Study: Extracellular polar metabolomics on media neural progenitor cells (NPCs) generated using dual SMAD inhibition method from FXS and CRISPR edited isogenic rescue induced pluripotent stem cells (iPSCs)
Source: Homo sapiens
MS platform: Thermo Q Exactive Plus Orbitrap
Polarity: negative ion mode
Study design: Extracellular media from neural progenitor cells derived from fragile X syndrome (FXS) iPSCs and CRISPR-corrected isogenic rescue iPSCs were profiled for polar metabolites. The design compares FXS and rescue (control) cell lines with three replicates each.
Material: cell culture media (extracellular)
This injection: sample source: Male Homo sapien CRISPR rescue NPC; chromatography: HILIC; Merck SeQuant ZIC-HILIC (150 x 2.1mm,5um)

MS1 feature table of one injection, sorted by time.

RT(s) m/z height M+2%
195 394.033 2.5e5 -
195 313.165 9.8e4 -
195 245.067 8.6e4 -
196 128.919 5.4e5 -
196 238.108 2.6e5 -
196 74.939 2.5e5 -
196 292.835 2.0e5 -
196 252.100 1.9e5 -
196 278.858 1.5e5 -
196 288.909 1.3e5 -
196 276.861 1.2e5 -
196 241.072 1.1e5 -
196 226.084 1.1e5 -
196 453.008 1.0e5 -
196 294.832 1.2e5 -
198 355.055 5.0e5 -
198 296.829 1.7e5 -
198 376.034 1.5e5 -
198 296.127 1.0e5 -
198 396.030 8.9e4 -
199 128.921 6.4e5 -
199 128.917 6.2e5 -
199 260.870 5.9e5 -
199 130.924 4.5e5 -
199 132.933 3.6e5 -
199 97.180 3.5e5 -
199 84.967 3.0e5 -
199 239.105 2.5e5 -
199 84.935 2.3e5 -
199 289.008 1.3e5 -
199 238.870 1.2e5 -
199 224.057 1.2e5 -
199 298.157 1.1e5 -
199 415.023 1.0e5 -
200 128.946 5.3e5 -
200 135.970 4.4e5 -
200 87.942 2.7e5 -
200 471.048 1.2e5 -
200 231.052 1.2e5 -
202 123.901 5.7e5 -
202 114.935 3.0e5 -
202 167.047 2.6e5 -
202 126.957 1.9e5 -
202 287.011 1.0e5 -
202 312.095 1.0e5 -
202 605.993 8.4e4 -
202 271.132 7.9e4 -
203 132.867 2.5e5 -
203 128.941 2.3e5 -
203 149.035 1.5e5 -
203 229.039 1.1e5 -
203 485.134 7.3e4 -
203 408.899 6.5e4 -
205 225.089 4.1e5 -
205 124.990 3.8e5 -
205 120.019 2.7e5 -
205 122.024 2.4e5 -
205 205.072 2.0e5 -
205 205.159 1.9e5 -
205 172.070 1.5e5 -
205 152.034 1.3e5 -
205 239.068 1.1e5 -
205 136.014 8.9e4 -
205 281.116 8.8e4 -
205 241.120 8.6e4 -
205 238.073 8.4e4 -
205 284.127 7.6e4 -
205 273.111 7.0e4 -
205 296.127 7.0e4 -
205 290.116 5.8e4 -
206 112.984 6.9e5 -
206 293.176 3.7e5 -
206 110.023 3.0e5 -
206 129.018 2.9e5 -
206 191.093 2.0e5 -
206 117.927 1.5e5 -
206 115.050 1.2e5 -
206 141.066 1.1e5 -
206 100.003 1.0e5 -
206 336.899 9.5e4 -
206 499.150 7.9e4 -
206 220.101 6.9e4 -
208 176.082 1.5e5 -
208 185.111 1.2e5 -
208 117.045 1.2e5 -
208 116.933 1.2e5 -
208 165.041 1.1e5 -
208 121.003 1.0e5 -
208 215.093 9.5e4 -
208 111.044 9.0e4 -
208 186.113 8.4e4 -
208 164.034 6.4e4 -
209 183.066 4.2e5 -
209 117.055 1.5e5 -
209 126.019 1.2e5 -
209 139.039 1.1e5 -
209 96.044 1.0e5 -
209 134.864 8.8e4 -
209 103.998 8.3e4 -
209 84.027 7.4e4 -
209 169.061 7.1e4 -
209 181.071 6.7e4 -
210 125.899 9.8e4 -
210 157.991 9.7e4 -
212 171.102 1.2e5 -
213 136.039 1.2e5 -
213 158.054 1.1e5 -
213 204.052 6.7e4 -
215 218.068 1.2e5 -
215 149.054 8.3e4 -
215 106.044 6.5e4 -
216 99.019 7.1e5 -
216 76.003 3.9e5 -
216 135.067 3.2e5 -
216 162.078 2.9e5 -
216 94.003 2.8e5 -
216 111.055 2.7e5 -
216 165.077 2.6e5 -
216 116.024 2.6e5 -
216 203.093 2.1e5 -
216 156.056 2.0e5 -
216 142.040 1.7e5 -
216 147.030 1.7e5 -
216 97.003 1.7e5 -
216 169.051 1.6e5 -
216 199.073 1.6e5 -
216 137.046 1.5e5 -
216 115.014 1.4e5 -
216 140.045 1.4e5 -
216 188.093 1.4e5 -
216 170.046 1.4e5 -
216 98.035 1.4e5 -
216 208.065 1.4e5 -
216 100.998 1.3e5 -
216 94.040 1.2e5 -
216 201.089 1.2e5 -
216 79.029 1.2e5 -
216 187.073 1.1e5 -
216 122.071 1.1e5 -
216 217.073 1.1e5 -
216 123.030 1.0e5 -
216 154.086 1.0e5 -
216 190.061 1.0e5 -
216 117.045 9.4e4 -
216 186.041 9.3e4 -
216 189.089 9.3e4 -
216 197.083 9.3e4 -
216 121.059 9.2e4 -
216 115.029 9.1e4 -
216 164.057 8.5e4 -
216 126.030 8.5e4 -
216 217.084 8.4e4 -
216 119.043 8.2e4 -
216 151.070 7.9e4 -
216 181.051 7.8e4 -
216 220.084 7.7e4 -
216 192.077 7.4e4 -
216 294.179 6.6e4 -
216 139.014 6.4e4 -
216 174.030 6.2e4 -
218 203.001 6.6e5 -
218 87.044 4.7e5 -
218 123.008 3.5e5 -
218 115.075 3.2e5 -
218 99.044 1.2e5 -
218 180.077 1.0e5 -
218 154.983 8.7e4 -
218 95.060 8.5e4 -
219 142.050 1.7e5 -
219 139.003 1.4e5 -
219 340.203 1.1e5 -
219 197.093 8.7e4 -
219 171.077 7.7e4 -
219 156.066 6.4e4 -
219 105.935 6.0e4 -
219 134.864 6.0e4 -
219 215.057 5.9e4 -
220 93.045 3.0e5 -
220 174.022 1.9e5 -
220 119.975 1.8e5 -
220 265.050 6.5e4 -
222 152.985 1.6e5 -
222 171.138 1.3e5 -
222 189.041 8.0e4 -
223 166.050 4.8e5 -
223 138.055 3.1e5 -
223 345.126 2.4e5 -
223 350.018 1.5e5 -
223 151.062 1.3e5 -
223 109.028 1.2e5 -
223 104.024 1.2e5 -
223 157.013 1.1e5 -
223 96.044 1.0e5 -
223 84.027 9.1e4 -
223 154.050 8.4e4 -
223 157.086 8.1e4 -
223 149.054 7.9e4 -
223 149.071 7.4e4 -
223 73.016 6.9e4 -
223 181.061 5.8e4 -
